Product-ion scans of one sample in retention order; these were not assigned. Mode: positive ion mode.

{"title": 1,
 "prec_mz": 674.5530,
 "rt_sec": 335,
 "mz": [59.0461, 111.0453, 173.1350, 209.1146, 212.0519, 219.1097, 233.1700, 234.0709, 265.2498, 279.2206, 352.1509, 389.2437, 446.1750, 446.9122, 456.6657, 461.3215, 487.5172, 501.1406, 504.2719, 508.0498, 514.9030, 532.7826, 562.6355, 601.3024, 604.3224, 604.8162, 612.5188, 614.5457],
 "height": [29, 27, 17, 15, 27, 16, 18, 17, 30, 32, 25, 17, 17, 22, 17, 17, 20, 25, 42, 19, 16, 19, 23, 18, 19, 16, 16, 100]}

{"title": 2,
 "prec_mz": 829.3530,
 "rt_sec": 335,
 "mz": [89.0618, 145.0127, 147.0655, 163.0313, 217.1070, 242.9879, 309.1011, 369.1727, 375.0636, 391.2723, 413.2795, 429.3662, 447.3477, 453.1795, 458.0855, 458.2955, 484.3763, 540.8316, 607.5485, 615.5948, 625.8929, 627.8226, 632.4930, 689.9571, 715.1881, 758.9377, 783.2422, 805.6727],
 "height": [37, 27, 24, 23, 30, 29, 26, 44, 37, 41, 39, 29, 100, 52, 55, 31, 35, 29, 23, 55, 25, 45, 62, 31, 32, 35, 34, 68]}

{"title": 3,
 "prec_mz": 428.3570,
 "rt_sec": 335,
 "mz": [124.0462, 125.0966, 133.0882, 149.1387, 177.1093, 189.0031, 211.1248, 233.9212, 255.9178, 260.2914, 276.1014, 284.1212, 309.2663, 309.2822, 309.2978, 310.2797, 310.9068, 311.2962, 312.2985, 326.9640, 327.2332, 347.8081, 348.9376, 363.0939, 384.1758, 386.3942, 392.1577, 410.4275],
 "height": [11, 16, 15, 11, 13, 10, 9, 10, 12, 11, 16, 12, 44, 100, 19, 45, 12, 80, 17, 27, 12, 15, 12, 12, 10, 14, 12, 13]}

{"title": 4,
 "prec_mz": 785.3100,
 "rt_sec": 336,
 "mz": [133.0900, 199.0964, 213.1092, 269.1593, 341.3035, 368.6741, 370.1379, 385.9110, 393.1151, 407.2146, 411.3122, 466.5334, 483.3737, 511.3964, 511.4638, 523.8037, 525.7332, 538.4788, 545.6047, 547.1736, 601.4409, 606.9503, 608.8808, 625.8126, 647.3506, 659.7401, 677.3793, 680.7082],
 "height": [100, 36, 25, 23, 76, 23, 42, 28, 30, 47, 23, 23, 25, 37, 27, 34, 35, 65, 27, 36, 33, 24, 32, 25, 25, 46, 31, 25]}

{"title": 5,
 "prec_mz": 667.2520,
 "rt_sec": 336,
 "mz": [89.0607, 103.0412, 133.0851, 155.0644, 173.0836, 177.1100, 206.9035, 283.2629, 284.2745, 311.2966, 312.0600, 421.7423, 442.5042, 451.8592, 480.2638, 491.4029, 495.3881, 495.4194, 495.4438, 497.3228, 501.7755, 507.2593, 521.9616, 523.4767, 532.2719, 615.6431, 618.3246, 623.1777],
 "height": [13, 17, 35, 17, 14, 12, 18, 100, 50, 95, 14, 32, 16, 18, 11, 13, 16, 19, 12, 11, 11, 10, 15, 11, 14, 14, 11, 11]}

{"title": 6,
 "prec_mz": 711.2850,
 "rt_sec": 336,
 "mz": [81.0715, 96.0924, 115.0883, 174.0813, 255.1216, 281.0946, 308.2932, 309.2774, 311.2839, 311.3064, 394.1811, 436.2573, 441.3225, 453.3583, 484.1450, 537.4873, 537.5277, 538.4412, 539.1168, 551.5060, 552.4321, 558.2875, 585.0124, 623.2443, 641.4211, 668.2083, 703.5035, 705.9580],
 "height": [57, 62, 32, 48, 33, 41, 41, 54, 51, 32, 33, 68, 36, 72, 42, 56, 65, 100, 72, 39, 42, 97, 85, 34, 32, 33, 36, 33]}

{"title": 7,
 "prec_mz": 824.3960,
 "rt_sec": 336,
 "mz": [87.0471, 163.1489, 193.0457, 265.0713, 285.1776, 289.1270, 291.0104, 309.0901, 310.0914, 310.1023, 326.2234, 431.1432, 501.1401, 506.0279, 514.0038, 523.4675, 524.4634, 525.1887, 525.4127, 537.4684, 549.4819, 551.4830, 648.8432, 671.2173, 725.9967, 744.4194, 749.9188, 807.4108],
 "height": [15, 19, 27, 21, 40, 15, 16, 22, 20, 19, 21, 14, 30, 22, 14, 27, 17, 23, 28, 27, 27, 100, 16, 17, 28, 16, 38, 16]}

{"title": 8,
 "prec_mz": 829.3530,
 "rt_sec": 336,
 "mz": [271.1504, 290.1287, 353.2548, 390.2388, 415.0327, 440.7128, 503.1212, 511.5181, 520.3967, 520.4832, 521.1594, 533.8434, 541.9185, 549.7932, 561.3542, 573.1970, 573.6539, 575.6044, 597.7549, 623.8211, 636.1492, 695.3128, 696.0030, 725.2893, 725.5488, 778.8755, 796.3108, 813.5175],
 "height": [41, 35, 35, 46, 70, 32, 49, 40, 90, 34, 35, 46, 65, 50, 61, 57, 48, 40, 85, 31, 45, 37, 43, 62, 100, 37, 35, 36]}

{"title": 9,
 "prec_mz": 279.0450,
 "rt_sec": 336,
 "mz": [153.9571, 163.1443, 172.8622, 195.0135, 196.0070, 198.1841, 201.0466, 202.0491, 237.0603, 238.0508, 238.2167, 239.0541, 240.0444, 241.8818, 253.1181, 257.0643],
 "height": [7, 7, 8, 7, 18, 3, 42, 4, 19, 100, 3, 10, 4, 3, 2, 4]}

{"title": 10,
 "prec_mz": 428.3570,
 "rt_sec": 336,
 "mz": [149.0650, 156.1716, 192.0251, 193.0512, 206.0430, 217.1055, 237.0874, 240.9638, 251.0143, 254.2969, 282.0288, 284.0707, 285.1068, 286.8538, 306.0688, 308.0198, 309.2744, 311.2921, 312.3015, 319.9368, 320.1459, 337.3502, 352.0772, 391.1203, 398.2659, 401.9071, 411.2437, 424.8082],
 "height": [29, 10, 7, 8, 7, 8, 7, 9, 7, 11, 8, 10, 9, 15, 7, 8, 72, 100, 22, 8, 9, 10, 9, 8, 9, 16, 10, 36]}

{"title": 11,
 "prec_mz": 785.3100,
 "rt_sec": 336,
 "mz": [104.1091, 165.0068, 177.1003, 178.1197, 235.1857, 341.1647, 355.2501, 400.8350, 481.1519, 511.4075, 511.8920, 525.3980, 580.5367, 581.4662, 581.5349, 590.5942, 593.8142, 598.1690, 611.8585, 641.8708, 657.3737, 663.9261, 682.1982, 717.2366, 739.1160, 750.4199, 750.6407, 767.4592],
 "height": [43, 40, 40, 40, 61, 60, 40, 69, 42, 72, 54, 100, 88, 42, 40, 39, 82, 44, 51, 44, 49, 53, 65, 40, 46, 44, 47, 58]}

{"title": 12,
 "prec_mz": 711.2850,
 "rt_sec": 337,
 "mz": [95.0879, 131.0727, 133.0849, 147.0365, 159.1198, 172.1128, 311.2906, 379.1762, 433.9897, 434.1685, 437.3676, 439.3441, 439.3636, 441.3198, 514.1791, 528.8129, 530.6384, 537.3508, 537.4921, 549.3544, 566.1844, 587.6194, 613.4520, 650.2885, 652.4459, 675.4908, 692.5084, 692.6643],
 "height": [46, 32, 100, 52, 34, 45, 34, 39, 35, 30, 31, 57, 31, 30, 30, 37, 34, 31, 38, 37, 37, 50, 36, 30, 40, 43, 33, 41]}

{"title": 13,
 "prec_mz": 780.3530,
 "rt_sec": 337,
 "mz": [73.0304, 89.0590, 103.0375, 155.0690, 266.0721, 267.0754, 336.2483, 389.0927, 429.1267, 435.1758, 453.1590, 453.1897, 457.1175, 501.1313, 509.4536, 509.4750, 510.4564, 519.8947, 523.4761, 555.3552, 576.7676, 577.5389, 605.1133, 627.7173, 643.3698, 655.0015, 666.9841, 762.7670],
 "height": [21, 16, 15, 12, 19, 12, 16, 14, 16, 12, 12, 11, 14, 100, 16, 18, 20, 13, 36, 22, 13, 12, 18, 29, 12, 14, 12, 15]}

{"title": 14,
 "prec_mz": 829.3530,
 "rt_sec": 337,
 "mz": [104.0987, 224.9496, 247.0561, 331.2086, 355.0719, 366.1604, 395.0136, 400.9781, 449.9895, 455.8503, 473.2238, 508.8643, 571.1904, 575.7039, 578.0303, 629.8889, 630.7810, 633.4049, 638.8213, 646.2393, 660.1161, 660.6224, 666.2042, 685.3961, 697.9330, 767.1210, 783.2545, 829.3526],
 "height": [100, 38, 58, 51, 57, 85, 46, 49, 42, 38, 58, 54, 57, 45, 63, 40, 51, 43, 52, 42, 38, 38, 52, 71, 69, 42, 66, 74]}

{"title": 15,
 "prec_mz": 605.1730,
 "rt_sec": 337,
 "mz": [116.0535, 133.0748, 135.1239, 172.1146, 173.1245, 177.1082, 204.0904, 305.1326, 377.1502, 524.0555, 549.0791, 551.0630, 551.1268, 586.4911],
 "height": [77, 23, 22, 100, 28, 29, 29, 66, 37, 32, 85, 30, 42, 26]}

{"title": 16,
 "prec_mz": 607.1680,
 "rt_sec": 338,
 "mz": [73.0270, 89.0591, 114.0589, 116.0565, 128.1411, 132.0598, 133.0870, 156.0848, 172.1127, 172.1280, 221.0917, 267.1213, 281.0489, 309.0938, 310.3448, 312.0248, 328.0210, 355.0699, 393.0478, 463.7733, 495.2674, 551.0720, 552.3393, 560.6436, 589.3527, 591.3692, 605.5052, 607.1768],
 "height": [28, 68, 45, 55, 32, 43, 45, 58, 27, 30, 48, 29, 37, 100, 56, 27, 48, 96, 44, 27, 36, 74, 44, 51, 49, 79, 78, 72]}

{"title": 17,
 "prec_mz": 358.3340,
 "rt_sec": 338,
 "mz": [135.9257, 156.0216, 163.1527, 166.0286, 186.9005, 214.1366, 215.8644, 216.8594, 217.8559, 219.8543, 223.1438, 228.0549, 230.8631, 250.2445, 266.2903, 273.0567, 273.0827, 279.0841, 291.9361, 298.8543, 300.0957, 312.0051, 312.1181, 315.1506, 318.0341, 319.2196, 340.3607, 350.7663],
 "height": [46, 38, 62, 36, 45, 43, 53, 51, 90, 100, 65, 90, 46, 54, 43, 52, 38, 62, 40, 54, 87, 78, 40, 90, 65, 63, 93, 36]}

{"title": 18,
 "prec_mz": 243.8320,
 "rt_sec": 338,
 "mz": [55.0181, 76.0356, 79.0021, 100.1138, 107.0482, 128.9220, 142.1678, 143.9886, 146.1055, 158.0383, 161.1319, 161.9051, 162.9143, 171.0836, 171.1342, 184.0179, 187.0862, 196.8630, 202.0707, 202.1134, 204.0128, 207.0298, 213.1152, 217.1997, 225.1630, 226.0818, 242.2747, 242.2879],
 "height": [22, 25, 100, 87, 22, 17, 33, 34, 36, 21, 19, 47, 27, 17, 49, 19, 29, 28, 29, 32, 20, 27, 27, 20, 42, 44, 41, 41]}

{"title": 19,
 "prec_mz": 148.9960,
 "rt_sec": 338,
 "mz": [57.9359, 69.9977, 71.9396, 74.9381, 88.0047, 93.0698, 97.9500, 98.9632, 105.0299, 105.0366, 105.9539, 106.0383, 107.0616, 113.9665, 115.9649, 116.0735, 117.9633, 120.0931, 124.9697, 132.9941, 133.9754, 138.9774],
 "height": [22, 27, 19, 12, 61, 21, 15, 100, 5, 22, 30, 19, 23, 19, 81, 13, 11, 16, 31, 13, 29, 14]}

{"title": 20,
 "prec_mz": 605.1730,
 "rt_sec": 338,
 "mz": [87.0477, 89.0584, 116.0541, 124.1194, 133.0887, 147.0741, 172.1076, 172.1211, 177.1349, 187.1044, 219.1383, 240.1134, 265.0606, 309.0900, 367.2044, 391.7934, 397.7118, 416.0693, 429.1171, 439.2033, 459.2032, 459.3190, 476.8982, 491.2905, 525.3392, 525.9178, 527.0935, 549.0694],
 "height": [38, 40, 100, 71, 51, 27, 24, 32, 24, 29, 48, 30, 29, 44, 27, 22, 26, 64, 33, 23, 48, 24, 23, 34, 29, 34, 44, 39]}

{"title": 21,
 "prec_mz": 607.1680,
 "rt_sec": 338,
 "mz": [95.0889, 239.1405, 257.0769, 266.9878, 270.2598, 281.0527, 313.2555, 324.2877, 325.3155, 350.3065, 355.0537, 355.0700, 401.0638, 406.8671, 423.1463, 429.1311, 430.1154, 444.6708, 451.7604, 461.6865, 467.3695, 483.1464, 503.0482, 564.8181, 572.7017, 580.0009, 588.3930, 592.9521],
 "height": [22, 21, 24, 30, 23, 49, 51, 34, 30, 43, 80, 100, 31, 29, 20, 25, 20, 54, 20, 28, 28, 33, 23, 30, 25, 33, 22, 23]}

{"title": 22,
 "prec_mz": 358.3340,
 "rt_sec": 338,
 "mz": [107.0529, 139.8690, 141.0712, 155.0705, 169.8917, 212.8654, 213.1035, 215.8659, 217.8665, 219.8597, 221.0153, 234.9119, 235.8577, 245.9798, 255.1584, 256.8501, 266.0324, 277.0585, 283.2783, 288.1600, 318.1197, 318.2368, 319.0365, 319.1630, 340.3635, 341.0285, 342.0223, 342.3369],
 "height": [44, 33, 35, 29, 42, 28, 40, 50, 67, 45, 38, 38, 100, 32, 68, 29, 30, 37, 30, 42, 40, 37, 31, 44, 29, 39, 89, 68]}

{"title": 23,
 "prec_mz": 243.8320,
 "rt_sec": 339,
 "mz": [127.0789, 129.9653, 132.1603, 134.0497, 135.1106, 135.1227, 146.8923, 162.1335, 165.1148, 170.1142, 172.1143, 173.9681, 174.0142, 174.9932, 175.0979, 191.0427, 201.1652, 201.2209, 203.1062, 205.9130, 206.0422, 207.0335, 224.1351, 226.1382, 242.2656, 242.2821, 242.2943],
 "height": [16, 11, 19, 10, 100, 13, 27, 29, 16, 13, 17, 11, 11, 21, 12, 18, 29, 12, 21, 23, 9, 9, 42, 12, 9, 37, 45]}

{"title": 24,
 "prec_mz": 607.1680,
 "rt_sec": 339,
 "mz": [73.0271, 83.0855, 89.0612, 133.0888, 177.1211, 207.0314, 221.0814, 265.0733, 267.0035, 274.8673, 282.2747, 284.0937, 309.0979, 336.7413, 351.7967, 355.0760, 386.9680, 439.2516, 444.9193, 471.8349, 495.2669, 501.1535, 519.1437, 539.2970, 556.1964, 578.7952, 591.3539, 605.3452],
 "height": [35, 18, 14, 32, 20, 14, 15, 22, 47, 13, 32, 15, 100, 19, 21, 46, 19, 13, 15, 22, 28, 32, 13, 16, 13, 23, 34, 16]}

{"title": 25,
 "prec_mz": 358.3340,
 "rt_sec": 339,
 "mz": [88.0194, 132.9861, 140.1411, 168.8753, 189.0910, 193.0508, 215.8697, 220.8766, 236.0335, 238.0344, 241.2379, 258.9048, 276.8141, 276.8888, 278.0611, 278.8696, 279.1131, 281.8914, 288.0560, 311.9906, 319.1864, 319.9273, 325.2076, 326.9712, 337.7574, 340.1641, 341.8221, 342.0280],
 "height": [28, 21, 32, 25, 22, 32, 100, 22, 37, 63, 25, 53, 34, 71, 25, 22, 26, 31, 26, 26, 25, 39, 25, 32, 27, 21, 20, 26]}

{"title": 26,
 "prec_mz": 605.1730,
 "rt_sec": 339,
 "mz": [71.0861, 87.0467, 116.0467, 124.1163, 133.0867, 138.1320, 161.1316, 175.1086, 178.1260, 191.0253, 233.2352, 265.0663, 265.9942, 309.0887, 350.6898, 411.2803, 449.8607, 458.0545, 473.1371, 494.4527, 495.2614, 517.2658, 541.0382, 547.3372, 560.0056, 567.4177, 570.5416, 572.0920],
 "height": [67, 65, 32, 26, 56, 26, 31, 29, 41, 28, 26, 89, 31, 82, 31, 32, 31, 52, 36, 27, 31, 27, 29, 28, 100, 31, 27, 33]}

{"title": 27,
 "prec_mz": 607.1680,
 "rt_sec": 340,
 "mz": [87.0477, 89.0611, 133.0826, 193.0478, 201.9998, 221.0824, 309.0753, 309.1028, 355.0610, 355.0735, 370.0477, 392.0328, 401.0408, 414.0159, 453.9946, 485.8441, 495.2495, 498.3565, 527.3829, 560.1946, 566.2614, 589.3790, 589.5682, 591.3524, 591.5711, 593.5945, 607.1596],
 "height": [60, 23, 26, 44, 20, 49, 45, 35, 61, 100, 39, 20, 28, 21, 29, 23, 20, 34, 35, 42, 28, 60, 19, 20, 43, 34, 71]}

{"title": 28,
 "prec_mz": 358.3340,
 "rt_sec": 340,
 "mz": [88.0285, 111.1196, 163.1006, 182.1905, 183.0101, 184.8850, 187.1067, 200.1310, 203.9264, 215.8744, 216.8647, 224.1557, 230.8870, 233.1417, 235.8402, 255.8565, 268.2690, 273.0291, 279.9638, 306.1405, 318.2352, 318.9125, 319.0338, 325.2184, 326.2166, 340.3538, 344.2571],
 "height": [43, 64, 42, 51, 87, 36, 39, 43, 36, 68, 48, 64, 47, 52, 49, 66, 38, 38, 40, 91, 39, 53, 65, 100, 60, 75, 38]}

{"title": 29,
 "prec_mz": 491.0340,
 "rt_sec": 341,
 "mz": [73.0467, 103.0411, 178.1086, 203.0028, 320.2647, 321.7180, 332.7859, 364.0067, 369.1053, 371.1173, 380.7215, 410.0988, 410.1306, 412.1244, 412.1536, 412.7889, 424.4510, 454.1260, 458.9615, 459.3573, 459.9677, 460.9592, 473.1466, 474.9955, 475.0145, 476.0029, 476.0272, 476.9965],
 "height": [16, 14, 13, 15, 15, 14, 19, 14, 23, 14, 23, 14, 56, 18, 23, 20, 33, 19, 16, 92, 39, 37, 16, 100, 61, 53, 20, 28]}

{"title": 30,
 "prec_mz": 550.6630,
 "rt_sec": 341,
 "mz": [175.0985, 255.7966, 269.2009, 281.1271, 310.3444, 313.1855, 322.7361, 336.1786, 383.7124, 385.9523, 411.0977, 434.0660, 435.2559, 444.9108, 461.9539, 462.9467, 464.1205, 468.3916, 469.8555, 470.3245, 474.9911, 475.0062, 505.1603, 534.2657, 534.9614, 535.9627, 536.9693, 549.1412],
 "height": [21, 24, 25, 100, 44, 41, 24, 21, 21, 47, 52, 24, 28, 25, 26, 44, 26, 43, 24, 36, 90, 36, 36, 48, 60, 22, 23, 31]}

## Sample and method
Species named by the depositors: Lecanicillium psalliotae
Mass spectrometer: Xevo TQ MS
Strain: H35
Project: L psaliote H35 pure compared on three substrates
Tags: Hyperparasite fungi
